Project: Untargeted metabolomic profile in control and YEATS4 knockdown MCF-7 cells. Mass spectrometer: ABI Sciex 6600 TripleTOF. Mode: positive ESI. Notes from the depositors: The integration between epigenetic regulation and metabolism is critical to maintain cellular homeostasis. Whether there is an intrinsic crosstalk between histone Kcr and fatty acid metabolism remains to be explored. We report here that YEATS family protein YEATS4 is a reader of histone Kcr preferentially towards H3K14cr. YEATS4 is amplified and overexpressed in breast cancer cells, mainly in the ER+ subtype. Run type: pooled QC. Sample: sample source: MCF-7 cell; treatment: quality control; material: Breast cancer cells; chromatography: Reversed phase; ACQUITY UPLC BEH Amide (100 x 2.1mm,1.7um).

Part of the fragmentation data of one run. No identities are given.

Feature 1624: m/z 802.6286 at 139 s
m/z 86.0976 (I 4) m/z 184.0794 (I 100) m/z 185.0952 (I 6)
m/z 262.0574 (I 4) m/z 356.2967 (I 4) m/z 642.5384 (I 10)
m/z 724.5335 (I 6) m/z 783.6066 (I 57) m/z 784.6376 (I 6)
m/z 802.6277 (I 92)

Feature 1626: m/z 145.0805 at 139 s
m/z 62.9306 (I 73) m/z 65.0384 (I 17) m/z 71.0442 (I 6)
m/z 82.0325 (I 17) m/z 91.0558 (I 100) m/z 117.0620 (I 23)
m/z 118.0677 (I 66) m/z 128.0543 (I 17) m/z 131.9658 (I 17)
m/z 145.0805 (I 23)

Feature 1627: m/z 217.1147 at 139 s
m/z 45.0344 (I 50) m/z 55.0521 (I 25) m/z 62.9284 (I 25)
m/z 83.0514 (I 100) m/z 86.0376 (I 25) m/z 87.0430 (I 50)
m/z 111.0500 (I 50) m/z 113.0643 (I 75) m/z 155.0699 (I 50)
m/z 173.0921 (I 50)

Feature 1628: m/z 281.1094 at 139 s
m/z 57.0703 (I 4) m/z 101.0267 (I 6) m/z 136.0655 (I 100)
m/z 148.0648 (I 23) m/z 149.0309 (I 8) m/z 150.0327 (I 8)
m/z 151.0346 (I 16) m/z 178.0753 (I 10) m/z 194.0713 (I 6)
m/z 236.0851 (I 20)

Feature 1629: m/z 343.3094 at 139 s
m/z 43.0526 (I 3) m/z 57.0713 (I 7) m/z 85.1068 (I 3)
m/z 88.9321 (I 3) m/z 95.0837 (I 3) m/z 101.0196 (I 7)
m/z 105.0710 (I 3) m/z 136.0688 (I 10) m/z 183.1787 (I 14)
m/z 240.2362 (I 100)

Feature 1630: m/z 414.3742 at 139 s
m/z 57.0002 (I 7) m/z 60.0828 (I 20) m/z 67.0358 (I 7)
m/z 71.0880 (I 7) m/z 85.0303 (I 89) m/z 144.1054 (I 13)
m/z 162.9913 (I 7) m/z 240.2362 (I 26) m/z 355.2947 (I 33)
m/z 414.3710 (I 100)

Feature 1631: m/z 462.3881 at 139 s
m/z 60.0665 (I 15) m/z 85.0329 (I 15) m/z 86.0989 (I 59)
m/z 125.0034 (I 73) m/z 137.0492 (I 15) m/z 166.0522 (I 15)
m/z 184.0814 (I 100) m/z 341.0406 (I 59) m/z 414.3767 (I 59)
m/z 415.0235 (I 29)

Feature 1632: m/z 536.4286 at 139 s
m/z 73.0457 (I 11) m/z 104.1095 (I 19) m/z 147.0695 (I 54)
m/z 184.0814 (I 11) m/z 221.0903 (I 15) m/z 281.0637 (I 97)
m/z 341.0224 (I 26) m/z 415.0436 (I 36) m/z 503.1277 (I 19)
m/z 536.4329 (I 100)

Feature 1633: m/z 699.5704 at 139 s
m/z 86.0989 (I 5) m/z 147.0678 (I 5) m/z 150.0878 (I 5)
m/z 184.0775 (I 18) m/z 221.0694 (I 5) m/z 281.0684 (I 14)
m/z 516.4992 (I 14) m/z 536.4329 (I 34) m/z 640.4847 (I 56)
m/z 699.5699 (I 100)

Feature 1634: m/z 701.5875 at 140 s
m/z 59.0513 (I 1) m/z 86.1015 (I 3) m/z 104.1095 (I 3)
m/z 146.9792 (I 4) m/z 184.0814 (I 100) m/z 518.4366 (I 4)
m/z 640.4882 (I 7) m/z 641.4489 (I 3) m/z 642.4531 (I 8)
m/z 699.5551 (I 8)

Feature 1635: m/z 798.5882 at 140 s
m/z 86.0976 (I 3) m/z 136.0704 (I 3) m/z 184.0756 (I 27)
m/z 185.0780 (I 6) m/z 615.5229 (I 4) m/z 642.4459 (I 6)
m/z 701.5265 (I 7) m/z 739.5071 (I 17) m/z 780.5411 (I 6)
m/z 798.5917 (I 100)

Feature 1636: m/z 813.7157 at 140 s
m/z 128.1021 (I 3) m/z 184.0795 (I 100) m/z 185.0780 (I 6)
m/z 186.0870 (I 3) m/z 361.2747 (I 4) m/z 728.5566 (I 6)
m/z 739.5033 (I 8) m/z 795.5366 (I 4) m/z 798.5679 (I 21)
m/z 813.7146 (I 48)
